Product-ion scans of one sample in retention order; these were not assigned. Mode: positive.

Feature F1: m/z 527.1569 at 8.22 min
104.1079 2
148.0047 2
167.0572 3
184.0746 20
184.8872 4
185.0742 4
200.9543 3
226.0373 3
227.0472 5
233.0547 2
240.0557 2
298.1646 3
301.0459 4
342.3257 2
360.0373 3
361.0273 5
524.3845 2
527.1556 100

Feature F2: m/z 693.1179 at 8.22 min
158.9633 1
167.0457 1
184.0810 2
216.9126 1
223.0578 1
224.0659 1
225.0537 1
226.9506 2
296.1196 1
369.3589 1
534.5108 1
552.4726 1
552.5194 3
553.5411 2
560.2658 2
682.8539 1
691.1532 2
693.1144 100

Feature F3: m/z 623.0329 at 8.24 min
289.9408 7
331.9530 21
333.9508 8
351.9582 16
354.9353 8
380.3255 8
393.9678 28
395.9705 8
413.9744 25
415.9695 17
455.9958 18
457.9938 9
475.9930 23
477.9843 47
540.0051 100
541.0031 15
558.0154 29
623.0301 69

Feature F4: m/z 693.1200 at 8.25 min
149.0541 2
184.0735 4
216.9279 5
223.0682 4
226.9538 4
267.2760 2
326.3044 2
344.9797 2
356.0700 2
357.2045 2
360.3189 4
419.0099 3
420.8683 2
514.4730 4
553.5352 3
560.2613 3
691.5146 3
693.1159 100

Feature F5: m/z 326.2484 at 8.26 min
152.0650 21
198.1321 8
214.1336 6
215.0148 12
215.1340 6
228.1476 5
233.0308 13
251.0417 8
326.2497 100

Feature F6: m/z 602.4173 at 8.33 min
121.0668 3
135.0075 1
135.0859 1
149.0997 1
184.8918 1
200.9504 1
276.1051 1
276.1964 15
277.1412 1
277.2039 3
298.1770 41
299.1774 8
600.2888 1
602.4156 100

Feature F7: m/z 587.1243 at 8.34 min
184.8909 6
200.9485 8
244.9685 6
336.2992 9
346.7947 6
400.3814 6
476.9853 6
570.5461 7
587.1230 100

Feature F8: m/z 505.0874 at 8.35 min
149.0467 12
167.0577 57
168.0584 7
169.0520 8
184.8869 17
252.8736 5
344.9689 7
400.9912 13
401.9820 8
402.9680 15
418.9135 10
418.9932 100
419.9189 5
419.9907 36
420.8912 4
420.9953 18
421.9782 5
445.2760 7

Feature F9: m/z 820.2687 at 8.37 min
167.0539 5
184.0735 17
225.0268 2
226.9506 3
239.0966 4
241.0905 2
276.2041 3
284.9949 2
299.0573 7
300.0744 3
301.0538 4
303.0299 2
355.0639 4
356.0718 2
357.0622 2
359.0286 3
545.0706 3
820.2715 100

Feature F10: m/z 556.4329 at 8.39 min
121.0662 18
135.0845 14
136.0856 2
149.0966 9
150.1007 1
184.8839 1
191.1410 11
192.1433 3
208.1672 9
209.1768 2
216.9213 1
276.0955 1
276.1943 100
277.2007 23
278.1890 2
294.2050 28
295.2080 5
296.2109 1

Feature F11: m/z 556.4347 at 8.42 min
121.0675 26
122.0745 4
135.0816 7
136.0805 4
149.0946 11
150.1008 3
158.9605 4
184.0854 3
191.1449 16
192.1353 2
208.1733 11
226.2467 2
226.9330 3
276.1950 100
277.2008 17
278.2019 4
294.2051 26
295.1927 4

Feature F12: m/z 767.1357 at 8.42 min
184.0753 4
186.0878 2
188.0251 2
190.9343 3
200.9493 4
216.9272 2
223.0625 3
226.9571 9
264.0893 2
310.8448 2
325.2111 3
369.3534 2
401.9857 2
427.3140 3
633.1207 2
765.1102 2
765.5514 66
767.1360 100

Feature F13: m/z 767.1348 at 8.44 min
135.0115 3
146.9877 5
155.1445 3
158.9691 5
183.9969 2
184.0701 4
226.9523 11
294.9298 3
356.8672 2
560.2651 4
561.2841 3
595.8896 3
633.1183 5
709.5436 2
765.2626 3
765.3867 4
765.5532 87
767.1376 100

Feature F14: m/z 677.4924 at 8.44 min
158.9662 3
184.0746 58
185.0753 3
200.9279 4
200.9543 9
226.9409 2
270.9823 3
336.9334 3
376.2053 2
407.8760 2
410.3270 3
420.0123 2
424.9668 2
674.5253 3
675.1467 2
675.1974 6
675.5216 3
677.4956 100

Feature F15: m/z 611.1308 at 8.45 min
167.0573 42
181.0744 20
184.0720 29
200.9547 27
223.0625 26
225.0135 12
225.0420 29
285.0073 18
299.0605 54
342.9950 17
357.0139 25
359.0258 100
360.0269 32
361.0108 15
445.0837 70
446.0800 33
447.0912 14
474.9852 18

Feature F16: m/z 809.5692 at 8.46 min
135.0068 6
167.0561 10
184.0749 100
200.9509 15
225.0475 5
226.9555 5
299.0748 5
301.0570 7
355.0628 9
491.0349 5
595.9441 4
626.5845 7
738.4772 5
738.5533 12
739.5673 7
743.5427 6
806.5660 5
809.5746 82

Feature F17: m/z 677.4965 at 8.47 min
95.0772 2
98.9871 2
149.1349 2
161.1352 2
171.0633 2
184.0721 35
185.0731 2
199.0856 3
200.9538 25
226.0426 2
259.2502 2
271.1501 2
308.2200 2
369.3506 8
378.3228 2
675.0630 2
675.2025 6
677.4947 100

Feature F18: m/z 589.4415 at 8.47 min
127.0365 3
139.0846 3
158.9674 3
184.8804 4
188.0660 4
192.9229 2
199.0956 3
215.0943 4
252.8827 8
336.2791 3
336.3063 4
379.1961 3
383.2991 4
463.3065 3
556.5033 3
557.5501 4
587.1434 6
589.4430 100

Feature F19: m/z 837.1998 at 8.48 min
167.0569 15
184.0711 37
225.0412 9
226.0530 10
226.9457 14
239.0948 32
240.0964 10
299.0599 35
300.0598 14
301.0563 16
355.0684 17
356.0651 17
357.0746 17
361.0197 10
415.0347 10
418.9926 10
652.5944 11
837.1985 100

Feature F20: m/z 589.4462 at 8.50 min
127.0397 3
139.0806 3
158.9708 2
171.0571 2
176.0699 2
188.0607 3
192.9254 2
200.9378 3
215.0922 3
226.9574 2
252.8775 4
391.1934 2
463.3101 3
545.3629 2
556.5226 2
570.5588 2
587.1400 6
589.4398 100

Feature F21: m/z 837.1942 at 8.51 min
158.9659 10
167.0477 10
184.0743 23
225.0436 16
226.9496 28
239.0945 36
240.0788 9
286.0183 10
299.0603 23
300.0616 12
355.0723 22
356.0644 16
357.0610 20
360.0297 14
362.9168 10
415.0334 13
654.6203 11
837.1948 100

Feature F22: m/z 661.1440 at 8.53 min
109.1092 6
158.9643 10
169.0550 6
184.0762 6
184.8869 10
216.2106 6
252.8725 9
264.2668 36
265.2729 7
282.2751 9
320.8690 5
345.9733 6
394.3419 7
396.3184 6
503.4449 7
520.4527 8
603.2825 6
661.1471 100

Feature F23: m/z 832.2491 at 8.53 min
167.0590 35
184.0738 69
225.0429 33
239.0970 68
240.0967 19
299.0601 95
300.0634 20
355.0242 16
355.0712 100
356.0704 35
359.0282 35
360.0294 17
361.0319 16
373.0821 28
415.0272 34
828.1105 20
829.0980 53
830.1051 40

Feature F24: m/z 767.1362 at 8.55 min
167.0622 1
168.0665 1
184.0709 1
200.9500 2
223.0638 1
226.9535 2
463.9187 1
475.9886 1
476.9897 1
491.0535 1
707.1793 4
708.1666 5
709.1654 3
710.1720 1
765.1194 1
765.3994 1
765.5364 4
767.1368 100

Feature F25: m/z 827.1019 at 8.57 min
167.0618 3
184.0758 30
185.0888 4
216.9241 6
226.9582 8
248.2408 3
289.2898 3
299.0687 7
420.8903 7
707.1793 3
767.1429 7
768.1511 5
769.1495 4
823.2409 3
823.4977 4
823.5928 10
824.6007 12
827.1082 100

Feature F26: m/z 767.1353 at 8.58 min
104.1029 1
136.9963 1
167.0575 3
184.0743 2
200.9526 2
223.0669 1
225.0399 1
226.0538 1
226.9523 4
239.0978 1
359.0204 1
402.9792 1
706.2593 1
707.1655 2
708.1686 2
765.4655 2
765.5325 5
767.1353 100

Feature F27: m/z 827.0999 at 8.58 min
167.0322 6
168.0592 3
170.0361 4
184.0735 26
185.0807 4
216.9289 4
223.0695 6
226.9544 5
300.0552 5
300.8150 3
347.9822 3
355.0683 4
823.5573 5
823.6007 5
824.5673 6
824.6185 5
825.2552 4
827.1075 100

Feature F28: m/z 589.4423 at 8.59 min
158.9686 6
182.8947 5
192.0686 5
199.0971 7
216.9038 7
246.9420 5
252.8799 9
264.2062 5
320.8392 5
336.2584 5
336.2982 5
414.7740 5
556.5385 6
570.5491 5
587.4224 6
589.4357 100

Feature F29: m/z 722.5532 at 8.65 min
146.9838 7
158.9611 4
174.9547 3
184.0756 100
184.8891 4
200.9552 6
216.9254 3
226.9465 7
242.9198 4
311.8326 3
352.9067 4
380.8298 4
540.4562 11
541.4915 6
664.4634 10
666.4861 5
721.0520 5
722.5599 30

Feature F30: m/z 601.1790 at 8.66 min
109.1006 3
158.9720 4
200.9507 5
225.0585 2
226.9467 3
276.1942 2
284.8141 2
299.0646 2
301.0623 5
350.3150 13
351.3155 2
568.5157 4
569.5168 2
570.5341 58
571.5362 25
572.5491 4
598.5926 2
601.1760 100

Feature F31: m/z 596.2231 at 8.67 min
167.0571 24
200.9581 10
223.0596 19
224.0535 7
225.0467 34
239.0978 7
252.8742 8
281.0477 12
285.0068 14
286.0059 8
299.0609 100
300.0523 21
301.0563 18
344.9737 13
355.0669 15
356.0743 19
357.0674 9
415.0415 10

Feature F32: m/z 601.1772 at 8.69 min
135.0034 6
200.9495 4
276.1923 9
299.0648 5
301.0441 5
348.3036 5
350.3182 22
351.3231 5
355.0668 4
568.5283 10
570.3519 4
570.3959 5
570.4539 21
570.5349 100
571.5427 28
572.4739 6
572.5387 5
601.1782 92

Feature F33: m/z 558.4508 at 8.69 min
121.0683 38
135.0843 13
149.0985 11
150.1042 3
158.9661 5
179.1462 4
191.1441 18
192.1501 4
200.9540 6
208.1716 12
209.1769 6
226.9501 3
276.1952 100
277.1949 20
294.2021 34
295.2060 11
555.3845 5
555.4254 7

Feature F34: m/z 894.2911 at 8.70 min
158.9664 10
226.9524 13
239.0781 3
276.1963 5
298.1686 5
355.0757 5
362.9306 4
416.0198 3
420.8987 4
445.0340 3
446.0906 4
547.8710 3
619.0812 4
619.1131 6
827.1036 4
890.1509 3
891.0860 4
894.2870 100

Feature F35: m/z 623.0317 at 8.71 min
125.9943 7
226.9504 17
269.9413 8
287.9513 11
289.9398 13
331.9559 13
351.9618 13
373.9644 8
393.9690 24
413.9762 20
415.9724 15
455.9925 17
475.9970 17
477.9857 42
540.0065 100
541.0183 12
558.0240 38
623.0276 71

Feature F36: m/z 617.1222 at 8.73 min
135.0089 8
149.0285 6
158.9717 6
163.1521 9
216.9263 6
223.0707 7
225.0409 8
226.9441 7
277.1883 6
294.9506 6
351.3258 7
354.8567 7
539.8787 6
540.0103 6
582.5186 9
614.5694 8
615.5036 12
617.1217 100

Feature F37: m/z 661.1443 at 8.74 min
109.1080 3
147.1115 3
184.8928 4
252.8652 4
264.2725 10
265.2707 3
280.2414 3
301.0623 3
320.8627 3
361.0121 3
362.3157 3
502.4566 4
502.4973 8
503.5015 5
521.4950 5
594.5067 7
658.5259 3
661.1407 100

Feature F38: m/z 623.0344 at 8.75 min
226.9539 9
269.9351 9
289.9442 11
290.9308 10
331.9403 10
351.9544 14
393.9660 31
413.9762 22
415.9805 9
455.9945 22
475.9919 20
477.9942 33
478.9862 11
539.9267 12
540.0067 100
541.0131 15
558.0195 48
623.0302 86

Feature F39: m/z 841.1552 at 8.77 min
158.9657 7
167.0594 3
200.9497 6
226.9514 21
227.0423 3
285.0208 3
301.0518 4
336.9307 3
362.9220 5
420.9966 4
430.9237 4
541.2290 3
705.5034 3
837.1520 3
837.2090 8
838.1795 18
839.1972 27
841.1566 100

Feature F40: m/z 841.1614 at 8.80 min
158.9705 3
167.0620 4
175.1500 3
184.0785 8
200.9550 8
216.9160 3
226.9505 26
294.9304 4
310.9282 3
355.0610 3
362.9206 10
430.9046 4
705.5006 4
837.2000 16
838.1848 20
839.2100 24
839.5168 3
841.1618 100

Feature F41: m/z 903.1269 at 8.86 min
129.0208 5
158.9534 5
158.9695 5
184.0674 9
200.9483 14
202.9748 5
216.9227 5
226.8765 6
226.9507 23
270.9835 5
333.9734 5
369.3772 5
652.6094 6
837.1923 5
838.1997 8
846.4983 7
901.1299 79
903.1182 100

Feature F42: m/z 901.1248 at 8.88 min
167.0543 4
167.9879 2
168.0651 2
169.0623 2
200.9533 3
216.9201 2
226.9525 11
239.0738 3
240.1001 3
285.1125 3
301.0553 2
396.2520 2
461.1673 2
478.9474 2
532.2133 2
776.5975 2
787.0146 2
901.1273 100

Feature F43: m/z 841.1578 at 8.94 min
158.9671 3
200.9506 2
226.9529 10
285.0107 2
294.9452 2
299.0673 2
336.9112 2
356.0717 2
362.9227 3
480.9511 1
781.1827 2
782.1666 2
782.1991 2
783.1657 2
837.2045 3
838.2004 4
839.1899 5
841.1576 100

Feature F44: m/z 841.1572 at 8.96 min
158.9679 1
200.9507 4
226.9511 8
239.1000 1
294.9345 1
336.9143 1
355.0623 1
362.8501 1
362.9267 2
415.0262 1
430.9071 1
476.0021 1
476.9791 1
837.2054 5
838.1040 1
838.2032 4
839.1658 4
841.1525 100

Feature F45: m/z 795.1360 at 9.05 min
158.9603 5
167.0582 6
168.0593 6
190.0430 5
200.9464 12
216.8974 5
216.9247 19
223.0726 4
226.9513 20
259.0627 4
301.1423 5
352.8869 7
415.3496 7
758.9593 4
791.5630 5
793.2504 5
795.1317 100

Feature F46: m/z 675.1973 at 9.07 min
158.9716 2
184.0750 2
200.9538 22
225.0441 5
226.9588 3
299.0698 3
300.0250 2
300.0627 3
301.0126 3
302.0633 2
304.0116 2
336.9260 5
346.7694 2
356.0754 4
357.0730 4
361.0278 3
408.3655 3
675.1955 100

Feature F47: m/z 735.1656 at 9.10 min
135.0053 3
158.9661 12
200.9506 9
216.9001 4
216.9278 4
218.9217 4
221.1407 3
226.9549 21
270.9797 8
294.9378 4
310.9275 3
353.2239 8
362.9305 3
430.9274 4
472.3199 4
675.1839 4
733.2134 3
735.1688 100

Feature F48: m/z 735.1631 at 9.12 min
104.1054 2
158.9654 7
167.0570 3
200.9576 13
223.0671 2
226.9494 21
256.9105 2
268.9605 2
324.8801 2
326.9062 2
344.9852 2
353.2158 2
355.0638 2
356.0625 3
357.0617 2
359.0493 3
471.3324 2
735.1613 100

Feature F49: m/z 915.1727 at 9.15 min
158.9486 5
167.9581 5
200.9368 5
276.1928 9
282.9439 6
299.0698 5
342.8812 4
355.0726 13
479.9549 6
484.2909 5
543.2452 5
559.3898 5
913.0780 9
913.1727 11
915.1651 100

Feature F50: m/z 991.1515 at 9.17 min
140.0680 5
226.9486 15
276.2017 9
987.1882 5
989.0635 6
989.1174 11
989.2301 29
991.1606 100

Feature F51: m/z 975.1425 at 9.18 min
168.0618 5
225.0823 5
299.0632 6
418.0272 4
495.0174 4
554.0392 4
695.0996 4
842.1477 5
971.2842 5
971.3386 4
973.1480 9
973.2613 7
975.1350 100

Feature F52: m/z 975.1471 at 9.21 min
105.0407 3
226.9567 7
239.0933 4
276.1979 4
299.0647 4
350.2148 4
362.9140 3
371.1186 5
415.0279 4
489.9974 3
498.8661 3
552.0464 5
609.9951 3
973.1285 4
975.1474 100

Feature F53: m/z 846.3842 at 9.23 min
134.9957 5
200.9598 5
226.9511 7
232.9051 7
512.3043 5
529.4974 6
842.1083 20
842.1652 11
842.6820 6
842.9464 5
843.1316 62
843.4446 6
843.6181 7
843.9969 5
844.1255 38
844.5592 5
844.6610 4
846.3782 100

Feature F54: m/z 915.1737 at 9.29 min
167.0575 2
216.9237 2
223.0703 2
226.9480 4
239.0956 3
270.9719 2
356.0656 2
359.0092 2
415.0336 4
421.9910 2
472.9085 2
495.0166 2
855.2072 3
856.1332 3
856.1725 3
857.2090 2
913.2164 4
915.1773 100

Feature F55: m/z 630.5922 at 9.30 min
158.9223 7
158.9554 9
191.0285 6
218.9237 7
226.9494 10
288.9798 6
350.3053 7
378.3450 6
560.2521 11
560.5013 16
596.5420 13
598.5665 44
599.5177 10
599.5630 12
600.6086 8
628.4969 11
628.5692 8
630.5914 100

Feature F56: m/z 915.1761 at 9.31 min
167.0625 2
216.9262 2
225.0490 2
226.9463 2
240.0958 2
299.0605 2
355.0581 4
356.0747 2
359.0361 3
371.1017 2
420.0071 2
420.9955 2
493.0031 2
494.0156 2
855.1953 2
858.2015 2
911.2963 2
915.1773 100

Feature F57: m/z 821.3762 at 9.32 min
135.0116 4
158.9605 10
200.9506 4
216.9187 21
218.9170 4
223.0535 8
226.9504 14
237.0805 5
299.0614 7
300.0577 6
301.0494 5
302.0654 4
359.0365 5
418.9990 6
447.8466 4
560.4966 5
687.3538 4
821.3788 100

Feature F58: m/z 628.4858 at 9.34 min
158.9717 4
184.8893 2
216.9259 4
226.9445 2
336.3049 3
350.2162 2
351.3141 2
560.3460 3
560.4958 100
561.2884 2
561.4221 7
561.5025 34
562.5076 8
596.5279 3
598.5627 17
599.4337 2
599.5165 2
599.5717 7

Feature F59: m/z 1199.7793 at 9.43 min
191.1230 2
239.0900 2
653.0645 2
730.2746 2
816.9965 2
1197.3107 2
1197.7622 9
1198.2747 2
1199.7782 100

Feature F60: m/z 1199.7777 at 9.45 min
219.1763 1
276.1660 1
285.0166 2
563.2284 1
731.4073 2
785.3530 2
1196.3043 2
1197.6268 2
1197.7626 4
1197.8335 1
1198.1616 1
1199.7711 100

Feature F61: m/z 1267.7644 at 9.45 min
239.0890 5
793.0815 5
1199.4694 5
1199.5693 13
1199.6725 23
1199.7687 100
1200.3838 4
1200.5010 6
1200.5664 6
1200.6390 13
1200.7776 75
1201.6487 7
1201.7817 27
1202.7927 16
1263.0670 5
1263.1112 7
1264.0144 5
1265.1146 6

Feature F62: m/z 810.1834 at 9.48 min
200.9554 13
216.9264 7
218.9253 11
226.9457 9
240.1003 9
273.0732 6
301.0511 8
404.9143 7
749.2227 9
751.2175 6
810.1837 100

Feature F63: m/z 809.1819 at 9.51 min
167.0598 3
200.9576 11
216.9262 3
227.0384 4
232.9049 3
299.0730 3
301.0695 5
304.9743 3
336.9337 3
352.8889 4
356.0784 3
357.0660 3
418.9834 6
419.9983 6
420.9818 3
741.5373 4
807.2337 3
809.1844 100

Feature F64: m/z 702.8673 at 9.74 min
134.9978 3
140.0612 3
158.9659 24
176.0320 4
176.0789 3
198.0528 4
226.9525 100
228.9483 3
229.0963 3
270.9743 5
294.8679 3
294.9393 15
333.9427 3
362.9130 11
587.4121 3
588.4084 3
700.5364 4

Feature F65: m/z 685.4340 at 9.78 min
685.1755 1
685.4338 100

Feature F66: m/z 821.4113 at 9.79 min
158.1808 1
158.9666 3
216.9154 2
226.9503 2
559.5344 1
685.4315 100
686.3151 3
686.4376 43
686.5726 1
687.4526 12
688.4189 1
688.4518 2
703.4474 2
704.4429 1
726.4572 2

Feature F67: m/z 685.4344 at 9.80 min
685.4344 100

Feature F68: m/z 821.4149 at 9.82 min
156.1503 1
158.1522 2
158.9671 3
216.9215 4
218.9128 1
226.9512 3
615.4885 1
685.1993 2
685.2805 5
685.4326 100
686.2385 1
686.2851 2
686.4385 54
687.2389 1
687.4427 12
688.4311 3
726.4844 3
727.4688 1

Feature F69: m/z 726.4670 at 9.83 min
685.4340 100
686.4380 46
687.4408 10
688.4432 1
726.4655 1

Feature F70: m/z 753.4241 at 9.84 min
158.9577 6
216.9277 7
226.9485 7
243.9330 4
362.9252 3
495.2585 3
607.3749 4
615.4892 20
616.3760 4
616.5028 20
685.2756 4
685.4308 100
686.4416 46
687.4000 7
687.4341 10
749.2043 4
750.1780 11
751.1821 8

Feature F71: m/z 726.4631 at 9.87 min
685.4337 100
686.4378 47
687.4422 11
688.4460 1
726.4581 2

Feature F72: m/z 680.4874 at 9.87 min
135.0044 27
158.9662 20
200.9530 64
216.9270 18
226.9490 24
270.9711 46
439.2069 27
495.2623 100
496.2644 35
497.2620 17
551.3245 76
552.3353 54
607.3896 91
608.3807 25
615.4671 32
615.4993 39
616.4969 14
663.4600 48

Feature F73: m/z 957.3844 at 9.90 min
136.0634 6
158.9641 26
200.9535 5
216.9295 10
218.9219 9
226.9516 100
270.9407 6
294.9427 17
299.1811 7
362.9210 4
420.8755 9
447.8831 4
685.4287 11
686.3963 5
825.2509 4
955.3352 8
955.7717 5
957.3934 4

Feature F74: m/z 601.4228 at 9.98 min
135.0081 5
135.1133 6
147.1150 4
158.9662 14
175.1485 6
190.9252 5
200.9505 4
203.1873 3
215.1786 7
226.9531 10
233.0150 4
233.0752 100
234.0774 9
257.2274 3
270.9763 4
369.3485 4
370.3500 6
601.4245 20

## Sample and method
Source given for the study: animalia
Mass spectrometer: maXis
Preparation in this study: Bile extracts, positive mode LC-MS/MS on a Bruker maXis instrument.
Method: positive mode LC-MS/MS, maXis
Material: bile
Data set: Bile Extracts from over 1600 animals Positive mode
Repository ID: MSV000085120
